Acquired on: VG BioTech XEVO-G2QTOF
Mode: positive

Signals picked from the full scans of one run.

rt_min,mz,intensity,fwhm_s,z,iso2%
3.84,169.978,4.6e2,3,-,-
3.84,648.201,5.3e2,1,-,-
3.85,932.244,5.4e2,2,-,-
3.85,918.246,3.1e2,1,-,-
3.85,284.128,4.6e2,1,-,-
3.86,324.177,4.9e2,2,-,-
3.86,650.234,4.1e2,2,-,-
3.86,517.135,3.4e2,1,-,-
3.87,649.228,7.0e2,2,-,-
3.87,186.959,3.6e2,2,-,-
3.88,128.947,4.0e2,1,-,-
3.88,181.121,3.0e2,2,-,-
3.88,123.081,6.3e2,3,-,-
3.88,650.214,5.8e2,1,-,-
3.88,182.984,3.1e2,2,-,-
3.88,632.221,4.6e2,3,-,-
3.88,154.990,3.1e2,1,-,-
3.89,110.019,6.0e2,1,-,-
3.89,178.057,3.7e2,2,-,-
3.89,304.047,4.0e2,1,-,-
3.90,343.083,6.0e2,2,-,-
3.90,916.247,4.2e2,1,-,-
3.91,169.977,4.5e2,1,-,-
3.91,191.145,3.7e2,2,-,-
3.91,449.108,6.6e2,1,-,-
3.91,130.964,5.2e2,1,-,-
3.91,167.106,3.1e2,1,-,-
3.92,301.032,3.2e2,1,-,-
3.92,186.957,3.0e2,1,-,-
3.92,449.102,4.1e2,1,1,-
3.92,535.151,3.7e2,1,-,-
3.93,370.239,3.4e2,1,-,-
3.93,112.017,2.9e2,1,-,-
3.93,304.056,5.8e2,1,1,-
3.93,370.242,7.3e2,2,1,-
3.93,613.171,5.4e2,1,-,-
3.93,466.109,4.2e2,1,-,-
3.93,171.993,3.0e2,2,-,-
3.94,107.071,3.3e2,1,-,-
3.94,449.111,3.2e2,1,-,-
3.94,209.153,7.2e2,2,-,-
3.94,371.206,3.6e2,1,-,-
3.94,370.253,3.0e2,1,-,-
3.95,342.212,3.6e2,2,-,-
3.95,191.142,7.5e2,3,-,-
3.96,186.955,5.2e2,3,-,-
3.97,370.247,4.4e2,1,-,-
3.97,133.101,4.1e2,3,-,-
3.97,363.133,3.0e2,1,-,-
3.97,253.143,3.1e2,3,-,-
3.97,363.149,3.7e2,1,-,-
3.97,209.157,3.5e2,1,-,-
3.97,433.108,3.1e2,1,-,-
3.98,611.182,3.7e2,1,-,-
3.99,206.080,4.5e2,2,-,-
3.99,128.950,4.4e2,11,-,-
3.99,186.954,3.7e2,4,-,-
3.99,419.163,3.0e2,1,-,-
3.99,419.156,2.9e2,2,-,-
4.00,343.084,3.7e2,2,-,-
4.01,344.152,6.2e2,3,-,-
4.01,219.101,3.8e2,1,-,-
4.01,186.960,2.9e2,1,-,-
4.01,303.048,3.5e2,1,-,-
4.02,206.081,3.8e2,0,-,-
4.02,219.104,3.7e2,2,-,-
4.03,171.992,3.3e2,4,-,-
4.03,186.956,4.3e2,4,-,-
4.03,734.119,2.9e2,2,-,-
4.03,112.017,3.7e2,1,-,-
4.04,733.923,4.3e2,2,-,-
4.04,111.020,6.4e2,3,-,-
4.04,182.985,3.2e2,3,-,-
4.04,734.330,3.1e2,1,-,-
4.05,129.128,3.7e2,1,-,-
4.05,226.180,5.8e2,2,-,-
4.06,272.546,3.7e2,1,-,-
4.06,518.010,3.0e2,1,-,-
4.06,169.978,3.4e2,1,-,-
4.06,128.950,3.4e2,1,-,-
4.07,289.069,3.0e2,1,-,-
4.07,305.057,6.8e2,1,-,-
4.07,503.061,5.9e2,1,-,-
4.07,272.542,4.9e2,1,-,-
4.07,301.034,6.0e2,2,-,-
4.08,518.023,4.1e2,1,-,-
4.08,302.037,3.6e2,1,-,-
4.08,518.015,4.8e2,2,-,-
4.08,289.074,4.0e2,1,-,-
4.09,111.021,3.4e2,1,-,-
4.10,182.987,3.8e2,1,-,-
4.10,169.979,3.6e2,1,-,-
4.10,209.153,4.7e2,2,-,-
4.11,191.142,4.8e2,2,-,-
4.11,448.093,6.1e2,1,-,-
4.11,186.955,3.1e2,2,-,-
4.11,141.957,3.0e2,1,-,-
4.11,950.120,5.1e2,3,1,-
4.12,110.022,5.0e2,2,-,-
4.12,182.983,3.7e2,1,-,-
4.12,141.090,2.9e2,1,-,-
4.12,133.102,3.0e2,2,-,-
4.13,110.019,6.0e2,4,-,-
4.13,450.061,3.3e2,2,-,-
4.13,447.086,4.8e2,2,-,-
4.13,285.041,4.7e2,2,-,-
4.13,274.148,3.3e2,1,-,-
4.14,452.107,4.3e2,2,-,-
4.14,951.113,3.2e2,1,-,-
4.14,447.092,6.2e2,4,-,-
4.14,274.144,4.0e2,1,-,-
4.14,191.143,3.6e2,2,-,-
4.14,292.154,4.5e2,1,-,-
4.14,292.157,5.3e2,1,-,-
4.15,448.097,6.3e2,2,-,-
4.15,898.224,4.3e2,1,-,-
4.15,304.048,3.0e2,1,-,-
4.15,274.147,3.7e2,3,-,-
4.15,182.985,3.3e2,1,-,-
4.16,839.296,3.5e2,3,1,-
4.16,643.167,4.6e2,2,-,-
4.19,442.217,3.1e2,2,-,-
4.19,182.981,3.2e2,2,-,-
4.19,595.178,5.1e2,1,-,-
4.19,169.976,4.1e2,4,-,-
4.19,199.987,2.9e2,2,-,-
4.19,171.994,3.1e2,3,-,-
4.20,835.282,6.8e2,3,-,-
4.20,130.966,5.7e2,10,-,-
4.20,465.104,3.1e2,0,-,-
4.20,581.213,5.2e2,1,-,-
4.20,186.958,3.3e2,1,-,-
4.21,112.018,3.3e2,1,-,-
4.22,163.036,3.9e2,1,-,-
4.22,451.112,4.2e2,1,-,-
4.22,595.164,3.8e2,3,-,-
4.22,158.001,3.0e2,3,-,-
4.22,835.268,5.1e2,1,1,-
4.23,552.106,5.6e2,1,-,-
4.23,301.032,3.6e2,1,-,-
4.23,834.262,5.7e2,1,-,-
4.24,112.017,3.7e2,1,-,-
4.24,552.111,4.9e2,1,1,-
4.25,163.039,4.7e2,4,-,-
4.26,451.120,3.0e2,1,-,-
4.26,109.100,3.3e2,3,-,-
4.27,501.214,2.9e2,0,-,-
4.27,530.214,4.5e2,0,1,-
4.28,112.018,3.3e2,1,-,-
4.28,151.111,3.0e2,2,-,-
4.28,501.215,4.7e2,1,1,-
4.28,237.148,3.2e2,1,-,-
4.28,629.180,5.4e2,1,-,-
4.28,303.045,3.0e2,2,-,-
4.29,579.191,6.0e2,1,-,-
4.29,371.206,5.7e2,2,1,-
4.29,493.187,3.4e2,0,-,-
4.29,530.207,5.2e2,2,-,-
4.29,547.222,2.9e2,1,-,-
4.29,611.161,6.4e2,1,-,-
4.30,210.158,3.6e2,2,-,-
4.30,450.120,3.6e2,1,-,-
4.30,483.209,3.2e2,2,-,-
4.30,511.200,6.3e2,2,-,-
4.30,611.181,5.7e2,1,-,-
4.30,501.210,3.7e2,0,-,-
4.31,579.186,6.4e2,2,-,-
4.31,611.159,5.4e2,1,-,-
4.31,169.977,5.3e2,1,-,-
4.31,450.105,5.2e2,1,-,-
4.31,580.198,3.0e2,1,-,-
4.32,450.111,6.0e2,1,-,-
4.32,637.147,3.3e2,1,-,-
4.32,637.158,3.6e2,1,1,-
4.32,137.095,3.8e2,2,-,-
4.32,611.169,4.2e2,1,-,-
4.33,579.194,3.3e2,1,1,-
4.33,529.210,4.0e2,1,-,-
4.33,511.190,5.5e2,2,-,-
4.34,163.037,4.3e2,2,-,-
4.34,128.951,4.9e2,4,-,-
4.34,186.956,4.7e2,4,-,-
4.34,169.977,4.5e2,1,-,-
4.34,416.261,3.0e2,1,-,-
4.34,483.201,6.1e2,1,1,-
4.34,110.019,5.3e2,1,-,-
4.35,416.267,3.1e2,2,-,-
4.35,192.146,5.4e2,3,-,-
4.35,112.017,3.3e2,2,-,-
4.35,169.973,3.3e2,1,-,-
4.36,581.197,3.0e2,1,-,-
4.36,236.143,3.1e2,1,-,-
4.36,405.128,4.2e2,3,-,-
4.36,409.166,5.9e2,0,-,-
4.36,483.198,3.8e2,1,-,-
4.37,371.208,5.9e2,1,-,-
4.37,141.091,5.3e2,6,-,-
4.37,210.158,3.9e2,1,-,-
4.37,171.993,2.9e2,2,-,-
4.37,409.160,4.6e2,1,-,-
4.38,158.001,3.3e2,1,-,-
4.38,371.202,3.3e2,1,-,-
4.38,130.966,5.6e2,3,-,-
4.38,186.954,4.0e2,1,-,-
4.38,581.204,7.6e2,2,-,-
4.39,450.117,2.9e2,2,-,-
4.39,111.020,7.5e2,7,-,-
4.39,163.039,4.1e2,1,-,-
4.39,186.958,3.7e2,1,-,-
4.40,169.978,4.3e2,1,-,-
4.40,582.217,2.9e2,0,-,-
4.41,317.061,4.3e2,1,-,-
4.41,317.066,7.2e2,2,-,-
4.41,581.191,3.5e2,1,-,-
4.41,479.116,2.9e2,0,-,-
4.41,650.220,4.3e2,1,-,-
4.41,182.985,3.6e2,1,-,-
4.43,650.209,6.5e2,1,1,-
4.43,479.117,4.1e2,1,-,-
4.43,745.136,3.5e2,1,-,-
4.43,579.192,3.5e2,1,-,-
4.43,744.931,3.2e2,2,-,-
4.44,745.126,3.5e2,1,-,-
4.44,744.740,5.0e2,1,-,-
4.44,186.956,4.9e2,3,-,-
4.44,744.943,3.3e2,1,-,-
4.45,650.206,4.5e2,1,-,-
4.46,835.274,5.2e2,1,-,-
4.46,565.217,4.0e2,1,1,-
4.46,450.115,2.9e2,1,-,-
4.46,835.254,3.3e2,1,-,-
4.47,610.169,4.8e2,4,1,-
4.47,219.117,3.1e2,1,-,-
4.47,434.108,7.2e2,1,-,-
4.47,112.017,4.0e2,6,-,-
4.47,605.275,2.9e2,1,-,-
4.48,565.207,3.8e2,2,1,-
4.48,606.273,3.3e2,2,-,-
4.48,141.957,2.8e2,1,-,-
4.48,169.977,5.2e2,1,-,-
4.48,128.950,4.0e2,6,-,-
4.48,604.252,7.0e2,1,-,-
4.48,294.636,3.5e2,1,-,-
4.49,609.153,6.1e2,2,-,-
4.49,835.264,4.9e2,1,-,-
4.49,149.043,3.2e2,1,-,-
4.49,171.992,2.9e2,4,-,-
4.50,835.304,3.4e2,1,-,-
4.50,435.113,5.7e2,1,-,-
4.50,609.170,3.2e2,0,-,-
4.50,153.128,3.0e2,2,-,-
4.51,435.127,4.4e2,1,-,-
4.51,371.213,3.1e2,1,-,-
4.51,650.211,3.0e2,1,-,-
4.52,631.207,3.7e2,1,-,-
4.52,594.308,3.1e2,1,-,-
4.52,173.131,2.9e2,1,-,-
4.52,134.102,3.7e2,1,-,-
4.52,424.121,3.4e2,1,-,-
4.53,416.267,6.5e2,3,1,-
4.53,371.206,5.4e2,2,-,-
4.53,149.132,4.2e2,3,-,-
4.54,636.251,7.1e2,3,-,-
4.54,128.950,4.7e2,3,-,-
4.54,434.118,3.5e2,1,-,-
4.54,636.236,5.6e2,1,-,-
4.54,777.249,3.9e2,3,-,-
4.54,416.272,3.4e2,1,-,-
4.55,192.144,4.1e2,1,-,-
4.56,449.097,3.4e2,1,-,-
4.56,465.121,2.9e2,1,-,-
4.56,130.966,6.0e2,5,-,-
4.57,253.143,4.1e2,1,-,-
4.57,834.275,7.3e2,2,-,-
4.57,535.112,3.2e2,1,-,-
4.57,154.990,3.1e2,2,-,-
4.58,301.069,3.5e2,2,-,-
4.58,648.198,4.5e2,1,-,-
4.58,835.260,3.0e2,1,-,-
4.58,834.265,6.5e2,1,-,-
4.59,186.956,4.2e2,3,-,-
4.59,705.229,3.1e2,2,-,-
4.59,128.953,2.8e2,1,-,-
4.59,535.106,3.2e2,1,-,-
4.59,835.279,3.2e2,2,-,-
4.59,184.982,3.1e2,0,-,-
4.61,449.108,4.7e2,1,-,-
4.61,169.977,4.7e2,3,-,-
4.61,834.287,3.4e2,1,-,-
4.63,625.155,3.5e2,3,1,-
4.63,777.254,5.9e2,2,-,-
4.64,777.240,3.5e2,1,-,-
4.64,130.963,3.4e2,1,-,-
4.64,634.202,3.2e2,1,-,-
4.65,119.085,5.0e2,2,-,-
4.65,650.232,3.3e2,2,-,-
4.65,423.106,3.0e2,1,-,-
4.65,631.204,3.6e2,2,-,-
4.66,163.039,3.6e2,2,-,-
4.67,777.265,3.2e2,1,-,-
4.67,169.981,3.0e2,1,-,-
4.67,154.989,3.0e2,6,-,-
4.68,450.113,7.2e2,2,-,-
4.68,191.143,3.8e2,2,-,-
4.71,163.038,3.3e2,3,-,-
4.71,834.276,4.4e2,2,-,-
4.71,125.094,3.3e2,2,-,-
4.71,545.203,3.2e2,2,-,-
4.71,819.292,5.8e2,0,-,-
4.72,169.977,5.1e2,1,-,-
4.72,449.100,3.6e2,1,1,-
4.72,643.166,3.7e2,1,-,-
4.72,630.206,3.9e2,3,-,-
4.72,820.294,3.3e2,2,-,-
4.72,630.193,3.0e2,3,-,-
4.74,191.144,3.4e2,1,-,-
4.74,209.154,3.3e2,2,-,-
4.74,191.139,3.0e2,1,-,-
4.75,634.223,5.0e2,2,-,-
4.75,449.101,3.9e2,1,1,-
4.75,128.950,3.6e2,2,-,-
4.76,634.236,6.1e2,3,-,-
4.76,820.280,5.6e2,1,-,-
4.76,632.216,5.1e2,1,1,-
4.76,565.218,5.5e2,1,-,-
4.76,565.204,7.5e2,2,-,-
4.77,820.295,7.7e2,1,-,-
4.77,191.144,2.9e2,1,-,-
4.77,651.214,4.9e2,1,-,-
4.77,449.108,5.1e2,2,-,-
4.77,820.264,5.1e2,1,-,-
4.78,651.223,4.5e2,2,-,-
4.78,379.112,4.4e2,1,-,-
4.78,779.272,3.0e2,2,-,-
4.79,651.206,4.7e2,1,-,-
4.79,662.246,7.2e2,1,-,-
4.79,777.252,3.3e2,1,-,-
4.79,130.966,5.7e2,3,-,-
4.79,565.219,3.8e2,1,-,-
4.79,379.106,5.8e2,2,-,-
4.79,634.225,3.6e2,1,-,-
4.79,433.112,3.0e2,2,-,-
4.80,662.229,4.1e2,1,-,-
4.80,763.257,2.9e2,1,-,-
4.80,186.955,4.5e2,6,-,-
4.80,112.017,4.2e2,7,-,-
4.81,662.255,6.0e2,2,-,-
4.81,449.108,4.4e2,1,-,-
4.81,128.951,3.9e2,3,-,-
4.82,836.279,5.3e2,2,-,-
4.82,158.003,3.1e2,2,-,-
4.82,761.247,6.0e2,1,-,-
4.83,761.264,6.2e2,1,-,-
4.83,690.239,3.7e2,1,-,-
4.83,125.095,2.9e2,3,-,-
4.83,690.224,5.5e2,2,-,-
4.83,207.160,4.8e2,2,-,-
4.84,690.212,4.6e2,1,-,-
4.84,163.038,3.1e2,2,-,-
4.84,819.264,3.0e2,1,-,-
4.84,836.270,4.2e2,1,-,-
4.84,761.251,3.0e2,1,-,-
4.85,819.282,4.1e2,1,-,-
4.85,207.157,5.8e2,4,-,-
4.85,112.017,5.3e2,1,-,-
4.87,650.205,5.4e2,3,-,-
4.87,112.015,2.9e2,1,-,-
4.87,110.021,3.4e2,1,-,-
4.87,199.986,3.0e2,1,-,-
4.87,301.625,3.9e2,2,-,-
4.88,834.283,3.7e2,1,-,-
4.88,553.250,3.4e2,3,-,-
4.90,163.039,3.6e2,3,-,-
4.90,778.261,3.4e2,1,-,-
4.90,186.953,3.6e2,1,-,-
4.91,287.232,4.6e2,1,-,-
4.91,581.208,3.9e2,2,1,-
4.91,778.254,3.2e2,1,-,-
4.91,609.160,4.4e2,2,-,-
4.91,649.198,3.5e2,2,-,-
4.91,184.169,5.3e2,2,-,-
4.91,527.189,3.1e2,1,-,-
4.92,169.975,4.6e2,3,-,-
4.92,287.233,4.7e2,1,-,-
4.92,428.203,3.3e2,1,-,-
4.93,439.198,4.0e2,2,-,-
4.93,191.143,6.1e2,3,-,-
4.94,527.198,3.1e2,1,-,-
4.94,834.275,3.4e2,1,-,-
4.94,581.208,5.0e2,1,-,-
4.95,110.019,5.4e2,4,-,-
4.95,449.108,3.2e2,6,-,-
4.96,186.957,3.5e2,1,-,-
4.97,620.258,2.9e2,1,-,-
4.97,130.965,5.2e2,9,-,-
4.98,112.018,5.1e2,1,-,-
4.98,128.949,3.8e2,3,-,-
4.98,163.038,2.9e2,1,-,-
4.99,393.118,5.1e2,1,-,-
4.99,169.976,4.7e2,4,-,-
